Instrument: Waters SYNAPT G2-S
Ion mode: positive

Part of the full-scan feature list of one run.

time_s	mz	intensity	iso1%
111	122.024	8.6e2	-
111	208.107	8.6e2	-
111	223.169	8.1e2	-
111	158.129	8.0e2	-
111	233.128	7.6e2	-
111	211.108	7.1e2	-
111	120.045	6.9e2	-
111	281.149	6.8e2	-
111	164.071	6.7e2	-
111	250.144	6.6e2	-
111	240.123	6.5e2	-
111	114.091	6.2e2	-
111	134.027	5.6e2	-
111	209.102	5.6e2	-
111	394.149	5.4e2	-
111	221.128	5.3e2	-
111	264.122	5.1e2	-
111	214.143	4.9e2	-
111	248.127	4.7e2	-
111	184.108	4.7e2	-
111	126.077	4.5e2	-
111	124.024	4.5e2	-
111	193.097	4.3e2	-
111	221.081	4.3e2	-
111	161.071	4.1e2	-
112	175.123	2.3e3	17
112	180.087	2.3e3	-
112	170.092	1.9e3	16
112	124.051	1.7e3	-
112	449.105	1.2e3	-
112	301.139	1.1e3	-
112	154.072	1.0e3	-
112	194.081	1.0e3	-
112	148.076	1.0e3	-
112	244.154	9.9e2	-
112	191.053	9.7e2	-
112	123.117	9.6e2	-
112	299.159	9.4e2	-
112	190.062	9.2e2	-
112	297.057	9.0e2	-
112	319.127	8.9e2	-
112	182.081	8.8e2	-
112	127.072	8.0e2	-
112	205.098	7.9e2	-
112	197.129	7.2e2	-
112	238.106	6.7e2	-
112	163.087	6.6e2	-
112	272.095	6.4e2	-
112	310.147	6.1e2	-
112	161.107	6.0e2	-
112	356.243	5.6e2	-
112	259.099	5.6e2	-
112	214.107	5.2e2	-
112	220.133	4.9e2	-
112	158.096	4.8e2	-
112	223.107	4.7e2	-
112	310.165	4.4e2	-
112	147.055	4.2e2	-
112	237.184	4.1e2	-
113	273.075	2.0e3	-
113	209.128	1.8e3	-
113	229.119	8.9e2	-
113	128.071	8.7e2	-
113	163.042	8.1e2	-
113	259.078	7.0e2	-
113	100.076	7.0e2	-
113	198.043	6.5e2	-
113	208.071	6.4e2	-
113	319.123	6.1e2	-
113	261.122	6.1e2	-
113	166.123	5.4e2	-
113	121.040	4.9e2	-
113	684.205	4.9e2	-
113	235.133	4.8e2	-
113	287.145	4.6e2	-
113	169.122	4.5e2	-
113	203.110	4.4e2	-
113	176.107	4.3e2	-
113	238.126	4.1e2	-
115	219.113	1.5e3	-
115	215.103	1.1e3	-
115	253.155	9.7e2	-
115	206.081	7.5e2	-
115	350.122	7.4e2	-
115	302.195	7.2e2	-
115	298.114	6.9e2	-
115	265.154	6.6e2	-
115	209.093	6.6e2	-
115	376.056	6.0e2	-
115	123.092	5.5e2	-
115	145.029	5.4e2	-
115	225.123	5.0e2	-
115	283.165	4.3e2	-
115	230.102	4.3e2	-
115	218.102	4.2e2	-
115	135.030	4.2e2	-
116	231.141	9.1e2	-
116	275.091	8.2e2	-
116	170.117	5.0e2	-
116	146.096	4.8e2	-
116	197.092	4.4e2	-
117	181.086	2.2e3	-
117	237.148	1.8e3	-
117	135.092	1.7e3	-
117	212.127	1.6e3	-
117	150.091	1.6e3	-
117	240.159	1.4e3	-
117	212.092	1.0e3	-
117	246.134	7.7e2	-
117	133.076	7.0e2	-
117	174.091	6.9e2	-
117	196.998	6.6e2	-
117	164.108	5.6e2	-
117	231.112	5.5e2	-
117	143.118	5.1e2	-
117	288.180	4.8e2	-
117	140.071	4.2e2	-
118	125.108	1.5e3	-
118	257.030	1.2e3	-
118	210.112	5.7e2	-
118	267.134	4.8e2	-
119	301.211	1.2e3	-
119	202.107	1.0e3	-
119	229.097	7.7e2	-
119	368.169	7.2e2	-
119	151.086	7.0e2	-
119	170.036	6.8e2	-
119	257.046	6.0e2	-
119	155.106	4.2e2	-
120	118.123	1.9e3	-
120	257.095	1.6e3	-
120	271.092	1.4e3	-
120	178.088	8.2e2	-
120	187.181	7.7e2	-
120	110.096	6.3e2	-
120	185.129	6.2e2	-
120	159.114	5.3e2	-
120	174.055	5.3e2	-
120	141.102	4.7e2	-
120	633.680	4.4e2	-
120	133.032	4.3e2	-
120	188.071	4.2e2	-
121	239.139	1.6e3	-
121	178.024	1.1e3	-
121	200.091	9.8e2	-
121	283.128	9.6e2	-
121	115.075	9.1e2	-
121	218.138	8.1e2	-
121	120.081	7.2e2	-
121	205.097	5.1e2	-
121	226.180	4.9e2	-
121	159.019	4.7e2	-
121	100.112	4.3e2	-
121	164.057	4.2e2	-
122	227.139	1.9e3	-
122	475.137	1.8e3	18
122	791.223	1.2e3	26
122	191.081	9.3e2	-
122	187.123	7.9e2	-
122	134.060	6.6e2	-
122	344.243	6.1e2	-
122	206.117	5.7e2	-
122	173.117	5.5e2	-
122	220.096	4.7e2	-
122	249.058	4.7e2	-
122	209.103	4.1e2	-
123	149.060	1.3e3	-
123	191.118	1.3e3	-
123	156.066	1.2e3	-
123	186.076	9.0e2	-
123	232.154	8.1e2	-
123	110.060	6.6e2	-
123	142.123	6.2e2	-
123	280.137	5.5e2	-
123	143.042	5.0e2	-
123	223.145	4.8e2	-
123	265.153	4.2e2	-
124	633.181	1.8e3	-
124	148.112	1.1e3	-
124	355.042	9.5e2	-
124	204.068	8.1e2	-
124	712.200	6.5e2	75
124	309.144	5.8e2	-
124	314.094	4.8e2	-
124	791.718	4.6e2	-
124	259.096	4.6e2	-
124	760.219	4.4e2	-
125	129.102	1.6e3	-
125	138.092	8.0e2	-
125	154.086	7.9e2	-
125	160.042	7.4e2	-
125	729.725	5.6e2	-
125	685.201	5.5e2	69
126	136.076	9.4e2	-
126	641.692	5.3e2	-
126	791.729	5.1e2	-
126	610.182	4.1e2	-
127	650.208	1.8e3	18
127	186.112	1.4e3	-
127	137.071	1.3e3	-
